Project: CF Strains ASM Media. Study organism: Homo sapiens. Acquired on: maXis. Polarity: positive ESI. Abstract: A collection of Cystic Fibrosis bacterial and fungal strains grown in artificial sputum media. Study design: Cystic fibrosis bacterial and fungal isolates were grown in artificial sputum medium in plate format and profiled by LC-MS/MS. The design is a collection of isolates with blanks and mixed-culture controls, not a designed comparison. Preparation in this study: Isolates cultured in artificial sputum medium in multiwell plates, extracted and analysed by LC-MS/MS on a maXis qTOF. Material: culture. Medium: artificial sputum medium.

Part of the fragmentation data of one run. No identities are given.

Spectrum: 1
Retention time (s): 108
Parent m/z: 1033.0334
    Peak m/z    INTENSITY
     943.990          100
     115.037           13
     944.993           13
     526.498           13
     187.052            8
     411.766            8
     107.031            7
     952.564            6
     605.911            5
     414.275            5
     414.906            5
     795.090            5
     413.269            5
     717.313            5
     923.040            5
     116.087            5
     864.681            4
     527.006            4
END

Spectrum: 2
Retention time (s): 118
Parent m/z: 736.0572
    Peak m/z    INTENSITY
     644.010          100
     115.036           31
     644.164           13
     622.007           12
     645.012           11
     513.711           11
     131.001            9
     387.246            9
     392.963            9
     488.843            8
     456.822            8
     494.958            8
     580.825            8
     402.904            8
     443.148            7
     695.992            7
     628.928            7
     422.966            7
END

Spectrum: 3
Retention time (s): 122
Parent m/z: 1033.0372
    Peak m/z    INTENSITY
     943.988          100
     115.036           33
     526.509           24
     944.976           19
     413.264           13
     390.940           12
     112.041           11
     473.729            9
     527.006            9
     847.697            8
     945.979            8
     948.390            8
     923.506            7
     474.127            7
     945.096            7
     949.162            7
     944.189            7
     943.652            6
END

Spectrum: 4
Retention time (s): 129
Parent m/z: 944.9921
    Peak m/z    INTENSITY
     944.993          100
     812.652           86
     181.084           69
     585.039           64
     741.996           60
     577.797           53
     540.859           49
     734.715           49
     589.920           48
     732.712           46
     933.718           46
     644.981           45
     180.080           43
     769.659           40
     717.680           38
     701.904           37
     837.132           37
     266.094           36
END

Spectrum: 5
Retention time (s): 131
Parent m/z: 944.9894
    Peak m/z    INTENSITY
     944.998          100
     745.699           46
     684.798           42
     836.730           42
     941.747           42
     290.826           41
     786.888           41
     729.648           36
     578.246           34
     764.610           33
     638.812           32
     428.705           31
     644.996           30
     919.016           30
     644.014           28
     696.831           28
     816.822           27
     323.078           26
END

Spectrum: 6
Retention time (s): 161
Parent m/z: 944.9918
    Peak m/z    INTENSITY
     944.995          100
     717.435           42
     856.132           31
     769.923           30
     698.138           29
     864.306           27
     701.167           26
     196.870           24
     818.163           24
     357.204           24
     873.547           24
     470.890           23
     635.816           23
     788.506           23
     325.230           22
     645.032           22
     819.546           22
     544.513           22
END

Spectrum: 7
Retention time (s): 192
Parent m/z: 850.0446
    Peak m/z    INTENSITY
     807.997          100
     809.007           24
     443.495           19
     316.202           15
     416.803           15
     773.191           15
     642.615           15
     404.121           15
     316.149           14
     536.241           13
     655.986           13
     810.005           13
     217.112           12
     518.167           12
     525.168           12
     469.515           12
     471.208           12
     554.676           12
END

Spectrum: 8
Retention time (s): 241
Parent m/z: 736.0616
    Peak m/z    INTENSITY
     644.010          100
     645.013           23
     115.034           12
     226.027            5
     113.110            5
     372.191            5
     592.791            4
     641.956            4
     213.121            4
     446.926            4
     644.159            4
     645.992            4
END

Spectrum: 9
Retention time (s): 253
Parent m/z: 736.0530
    Peak m/z    INTENSITY
     644.009          100
     115.041           23
     645.015           23
     226.015           20
     334.948           18
     443.152           17
     201.135           16
     606.934           16
     213.185           16
     198.149           16
     354.044           16
     640.325           15
     131.003           15
     223.048           15
     386.886           14
     377.019           14
     401.190           14
     693.189           14
END

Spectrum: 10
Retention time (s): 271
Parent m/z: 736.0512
    Peak m/z    INTENSITY
     644.007          100
     622.030           16
     382.788           14
     114.066           14
     511.020           14
     231.166           13
     377.019           13
     350.138           13
     378.889           13
     344.802           12
     548.690           12
     518.733           12
     215.067           11
     622.126           11
     334.083           11
     442.252           11
     245.135           10
     386.022           10
END

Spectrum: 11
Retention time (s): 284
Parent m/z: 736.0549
    Peak m/z    INTENSITY
     644.010          100
     645.018           19
     501.151           19
     288.171           17
     115.040           17
     525.742           17
     563.753           16
     664.267           16
     606.799           15
     646.284           15
     638.053           15
     573.847           15
     720.756           15
     583.823           14
     132.986           14
     334.145           14
     658.623           14
     695.991           14
END

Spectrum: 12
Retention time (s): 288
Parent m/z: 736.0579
    Peak m/z    INTENSITY
     644.011          100
     591.427           13
     645.012           13
     567.704           13
     439.118           12
     131.001           12
     321.167           10
     608.926           10
     644.070           10
     530.883           10
     648.636           10
     542.765            9
     642.862            9
     547.876            9
     649.021            9
     611.084            9
     151.112            8
     373.000            8
END

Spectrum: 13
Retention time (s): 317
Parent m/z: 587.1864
    Peak m/z    INTENSITY
     305.088          100
     306.090           30
     339.035           11
     306.146            9
     495.196            9
     115.963            8
     302.183            8
     380.857            8
     570.100            8
     209.031            8
     307.141            7
     130.999            7
     547.020            7
     307.088            6
     583.280            6
     332.004            6
     434.122            6
     281.936            6
END

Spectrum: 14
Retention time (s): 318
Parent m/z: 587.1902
    Peak m/z    INTENSITY
     305.089          100
     306.089           26
     206.962           17
     558.018           17
     179.174           15
     132.933           14
     228.097           14
     440.185           14
     444.031           14
     258.154           13
     150.063           12
     369.136           12
     158.027           12
     528.275           12
     165.007           12
     515.957           11
     233.967           11
     335.141           11
END

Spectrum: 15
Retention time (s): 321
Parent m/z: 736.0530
    Peak m/z    INTENSITY
     644.013          100
     115.036           29
     645.009           21
     149.018           17
     260.950           14
     470.752           14
     675.162           14
     153.167           13
     469.171           13
     145.010           12
     177.107           12
     237.067           12
     626.985           12
     496.733           12
     637.336           12
     521.272           11
     132.988           11
     248.849           11
END

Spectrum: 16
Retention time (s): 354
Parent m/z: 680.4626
    Peak m/z    INTENSITY
     680.467          100
     364.215           27
     507.248           26
     557.133           24
     121.072           23
     411.290           23
     232.965           22
     308.041           22
     438.944           22
     494.905           21
     228.984           21
     569.119           21
     175.095           20
     460.979           18
     597.967           18
     622.021           18
     274.176           18
     385.203           18
END

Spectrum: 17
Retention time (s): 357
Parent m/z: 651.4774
    Peak m/z    INTENSITY
     337.235          100
     338.239           25
     335.218           10
     580.360           10
     337.274            9
     375.091            9
     359.149            9
     359.213            9
     493.919            9
     320.109            8
     336.916            8
     371.213            8
     448.911            8
     219.120            8
     327.158            8
     633.487            8
      77.882            8
     300.985            8
END

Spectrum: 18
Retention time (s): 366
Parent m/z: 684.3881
    Peak m/z    INTENSITY
     270.184          100
     271.189           29
     268.169           11
     269.174            5
     437.195            4
     438.195            4
END

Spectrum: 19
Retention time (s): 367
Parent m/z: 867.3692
    Peak m/z    INTENSITY
     453.164          100
     454.168           25
     455.164           11
     437.195            8
     456.171            4
     245.116            4
END

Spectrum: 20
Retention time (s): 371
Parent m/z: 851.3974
    Peak m/z    INTENSITY
     437.193          100
     438.194           36
     808.001           24
     808.999            8
     433.235            8
     439.194            8
     257.174            5
     371.044            5
     438.252            5
     440.206            5
     506.988            5
     416.218            5
     579.929            5
     271.019            5
     785.222            5
     184.076            4
     443.348            4
     296.974            4
END

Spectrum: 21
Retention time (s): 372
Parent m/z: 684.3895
    Peak m/z    INTENSITY
     270.186          100
     272.201           61
     271.189           26
     273.202           13
     413.268            6
     437.186            6
     184.071            4
     438.198            4
     174.039            4
END

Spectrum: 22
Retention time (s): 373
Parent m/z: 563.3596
    Peak m/z    INTENSITY
     294.183          100
     292.166           67
     295.190           36
     293.167           26
     288.194           23
     272.202           20
     159.000           16
     102.058           14
     274.212           14
     281.812           13
     263.077           12
     346.107           12
     205.073           12
     333.194           12
     270.178           12
     312.206           11
     289.009           11
     335.218           11
END

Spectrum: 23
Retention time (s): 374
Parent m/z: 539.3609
    Peak m/z    INTENSITY
     272.201          100
     270.185           85
     271.188           18
     273.204            9
END

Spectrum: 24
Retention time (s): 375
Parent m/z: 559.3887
    Peak m/z    INTENSITY
     272.201          100
     288.195           77
     270.184           33
     273.204           23
     289.199           20
     271.190           10
     292.165            4
END

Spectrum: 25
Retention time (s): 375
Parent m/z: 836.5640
    Peak m/z    INTENSITY
     294.180          100
     292.168           25
     565.374           17
     151.005           14
     295.184           13
     355.204           13
     289.191           12
     333.193           11
     137.018           11
     185.078           11
     285.246           11
     628.927           10
     274.195           10
     273.202           10
     310.166           10
     320.181           10
     209.774           10
     563.368           10
END

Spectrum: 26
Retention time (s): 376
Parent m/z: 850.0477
    Peak m/z    INTENSITY
     288.195          100
     808.003           45
     272.200           44
     310.181           26
     809.008           22
     294.182           19
     273.199           19
     295.182           14
     289.198           13
     239.100           10
     289.245           10
     290.200           10
     274.198           10
     172.991            9
     343.965            9
     589.789            9
     156.136            9
     285.875            9
END

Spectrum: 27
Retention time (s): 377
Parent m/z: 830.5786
    Peak m/z    INTENSITY
     272.199          100
     288.198           83
     270.184           37
     273.201           33
     184.071           19
     273.236           17
     271.195           12
     289.196           12
     311.157           11
     140.090           10
     224.890           10
     507.499            9
     815.005            9
     338.849            9
     388.013            9
     648.100            9
     199.155            9
     563.546            9
END

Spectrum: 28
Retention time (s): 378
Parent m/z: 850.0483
    Peak m/z    INTENSITY
     288.194          100
     807.998           67
     272.200           39
     809.012           30
     289.201           28
     809.996           23
     644.019           14
     266.042           12
     754.256           11
     808.339           11
     294.182            9
     236.828            9
     447.262            9
     245.035            9
     253.148            9
     578.523            9
     273.208            8
     315.993            8
END

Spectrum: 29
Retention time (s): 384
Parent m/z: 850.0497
    Peak m/z    INTENSITY
     808.001          100
     808.992           28
     578.518           12
     464.977           12
     626.855           11
     148.957           11
     184.074           11
     609.071           11
     631.917           10
     190.996           10
     674.351            9
     675.989            9
     595.131            8
     131.001            8
     810.016            8
     186.080            7
     850.044            7
     577.529            7
END

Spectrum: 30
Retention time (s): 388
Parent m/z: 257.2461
    Peak m/z    INTENSITY
     175.063          100
     146.060           35
     188.070           32
     130.067           25
     147.069           25
     132.047            9
     131.000            8
     159.069            7
     128.051            7
     133.050            7
     174.057            5
     119.027            5
     104.050            5
     117.064            5
     132.087            5
     184.093            5
      83.042            4
     159.043            4
END
